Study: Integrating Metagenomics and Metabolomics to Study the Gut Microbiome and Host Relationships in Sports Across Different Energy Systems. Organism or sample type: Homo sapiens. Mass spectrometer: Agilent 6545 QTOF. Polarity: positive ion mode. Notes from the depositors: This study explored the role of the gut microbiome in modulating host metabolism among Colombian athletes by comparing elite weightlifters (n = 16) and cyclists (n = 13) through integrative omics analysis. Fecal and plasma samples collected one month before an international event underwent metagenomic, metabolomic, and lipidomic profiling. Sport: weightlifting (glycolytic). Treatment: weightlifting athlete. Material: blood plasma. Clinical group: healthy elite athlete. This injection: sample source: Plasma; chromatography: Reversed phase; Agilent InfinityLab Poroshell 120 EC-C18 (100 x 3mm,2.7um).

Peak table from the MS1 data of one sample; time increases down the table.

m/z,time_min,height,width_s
140.951,18.23,2.5e3,27
575.468,18.23,2.4e3,11
83.930,18.23,2.1e3,22
73.929,18.23,1.5e3,6
809.644,18.23,1.4e3,7
110.914,18.23,1.4e3,8
122.054,18.23,1.3e3,40
133.100,18.23,1.2e3,9
80.940,18.24,3.7e3,34
101.948,18.24,2.7e3,27
284.295,18.24,2.5e3,12
410.762,18.24,1.8e3,14
132.102,18.24,1.6e3,17
569.432,18.24,1.4e3,15
67.998,18.24,1.3e3,14
117.959,18.26,1.6e3,36
68.943,18.26,1.6e3,18
101.960,18.26,1.5e3,9
343.195,18.26,1.4e3,15
91.930,18.26,1.4e3,18
756.608,18.26,1.3e3,10
99.935,18.28,1.9e3,12
222.112,18.28,1.3e3,18
844.539,18.28,1.2e3,14
568.429,18.29,2.6e3,19
156.890,18.29,2.4e3,11
810.656,18.29,1.3e3,5
923.091,18.29,1.2e3,7
119.950,18.29,1.1e3,7
71.940,18.31,8.3e3,86
121.066,18.31,2.2e3,14
98.951,18.31,2.0e3,22
907.435,18.31,1.9e3,17
549.415,18.31,1.6e3,23
118.097,18.31,1.2e3,11
85.955,18.31,1.2e3,12
101.940,18.33,2.4e3,29
218.866,18.33,1.5e3,8
213.888,18.33,1.4e3,10
99.925,18.39,2.9e3,30
243.006,18.39,2.1e3,29
883.433,18.39,1.7e3,10
911.461,18.39,1.2e3,10
346.009,18.41,3.8e3,13
174.008,18.41,1.2e3,23
302.019,18.42,7.1e3,21
84.938,18.44,3.6e3,38
112.100,18.44,2.5e3,16
121.040,18.44,1.2e3,7
157.006,18.44,1.2e3,12
400.937,18.47,1.4e3,16
303.022,18.51,1.1e3,20
121.063,18.54,1.8e3,37
67.935,18.56,2.5e3,30
75.973,18.57,2.1e3,8
80.993,18.62,1.6e3,10
103.955,18.66,1.1e3,14
72.954,18.71,6.8e3,18
379.834,18.75,1.5e3,49
98.971,18.75,1.1e3,38
361.794,18.77,1.5e3,4
83.951,18.77,1.2e3,46
100.945,18.80,2.0e3,11
525.714,18.80,1.6e3,36
126.955,18.80,1.2e3,29
128.963,18.80,1.2e3,10
100.932,18.84,3.2e3,38
451.789,18.85,4.3e3,34
55.943,18.85,1.7e3,10
318.810,18.89,1.3e3,6
379.784,18.90,1.8e3,28
141.958,18.92,1.5e3,27
128.951,18.97,8.0e3,67
80.940,18.97,3.2e3,7
105.946,18.97,2.7e3,11
91.948,18.97,1.7e3,17
363.812,18.97,1.4e3,15
455.787,18.97,1.4e3,16
480.716,18.99,2.4e3,34
81.947,18.99,2.4e3,20
262.856,19.00,1.7e3,14
128.971,19.00,1.3e3,38
236.876,19.00,1.2e3,11
96.961,19.04,2.3e3,34
131.974,19.04,1.3e3,18
175.869,19.04,1.2e3,7
196.883,19.05,3.0e3,9
74.936,19.05,1.7e3,18
316.796,19.07,2.1e3,28
471.794,19.07,1.7e3,34
597.643,19.07,1.3e3,44
207.875,19.07,1.2e3,13
312.803,19.08,2.1e3,13
89.950,19.08,1.9e3,68
83.941,19.10,1.8e3,23
74.953,19.13,2.5e3,63
284.808,19.13,1.5e3,46
115.963,19.13,1.4e3,47
671.645,19.13,1.4e3,19
307.799,19.13,1.4e3,48
67.935,19.15,2.2e3,14
424.831,19.17,2.1e3,38
406.791,19.17,2.1e3,46
71.948,19.18,4.1e3,49
69.934,19.18,3.0e3,47
107.950,19.18,2.7e3,43
319.794,19.18,1.4e3,43
71.967,19.18,1.1e3,7
113.975,19.22,1.5e3,22
90.974,19.23,2.3e3,32
296.808,19.23,1.4e3,33
219.897,19.23,1.2e3,8
189.865,19.25,1.1e3,37
361.794,19.27,2.4e3,29
117.935,19.28,5.3e3,107
101.947,19.28,1.4e3,7
205.860,19.30,1.2e3,7
230.890,19.32,1.7e3,23
364.790,19.32,1.5e3,31
235.870,19.33,4.7e3,50
89.959,19.33,1.6e3,95
108.913,19.35,1.4e3,8
175.870,19.35,1.3e3,9
88.982,19.35,1.2e3,30
91.948,19.37,2.3e3,31
162.877,19.38,4.1e3,54
105.945,19.38,3.0e3,27
103.940,19.38,2.8e3,19
190.897,19.38,1.2e3,11
161.870,19.40,6.1e3,52
206.917,19.40,3.2e3,53
246.892,19.40,1.2e3,26
218.867,19.41,6.6e3,28
130.966,19.41,3.8e3,26
143.859,19.41,2.3e3,20
453.728,19.41,1.4e3,8
208.883,19.43,4.6e3,26
247.863,19.43,1.7e3,9
114.965,19.43,1.4e3,25
435.719,19.43,1.4e3,39
88.952,19.45,7.2e3,65
179.880,19.45,6.7e3,58
144.867,19.45,3.0e3,19
244.867,19.45,2.6e3,21
334.835,19.45,2.2e3,69
177.884,19.45,1.7e3,32
114.948,19.45,1.6e3,15
53.939,19.45,1.6e3,29
507.723,19.45,1.2e3,29
269.820,19.45,1.1e3,22
56.942,19.46,4.9e3,31
71.949,19.46,4.5e3,38
79.942,19.46,2.9e3,24
188.877,19.46,2.1e3,28
101.949,19.46,1.9e3,21
160.862,19.46,1.5e3,52
216.872,19.46,1.2e3,17
207.875,19.46,1.2e3,22
509.719,19.48,4.9e3,26
109.944,19.48,2.4e3,18
97.932,19.48,2.3e3,33
195.875,19.48,1.5e3,23
540.646,19.48,1.1e3,25
318.791,19.50,7.4e3,63
112.956,19.50,2.8e3,49
480.766,19.50,1.9e3,26
251.810,19.50,1.8e3,27
159.854,19.50,1.3e3,10
97.953,19.51,7.8e3,36
177.864,19.51,4.9e3,31
118.943,19.51,4.8e3,83
178.872,19.51,3.5e3,56
180.887,19.51,2.1e3,47
217.860,19.51,2.1e3,31
74.945,19.51,1.6e3,52
97.970,19.51,1.3e3,29
191.873,19.51,1.2e3,12
88.942,19.53,4.1e3,62
91.955,19.53,4.0e3,27
115.943,19.53,3.5e3,27
87.944,19.53,2.3e3,67
122.964,19.53,2.0e3,24
170.867,19.53,1.4e3,32
202.872,19.55,1.8e3,19
140.951,19.55,1.7e3,9
70.950,19.55,1.6e3,62
247.865,19.55,1.4e3,12
613.637,19.55,1.2e3,29
172.862,19.56,7.8e3,50
236.877,19.56,1.8e3,27
197.890,19.56,1.7e3,57
111.969,19.56,1.6e3,24
113.984,19.56,1.5e3,52
84.946,19.56,1.3e3,16
73.938,19.58,6.9e3,64
90.966,19.58,5.2e3,19
100.948,19.58,4.6e3,49
106.953,19.58,2.2e3,11
172.874,19.58,1.2e3,9
178.922,19.60,1.9e3,28
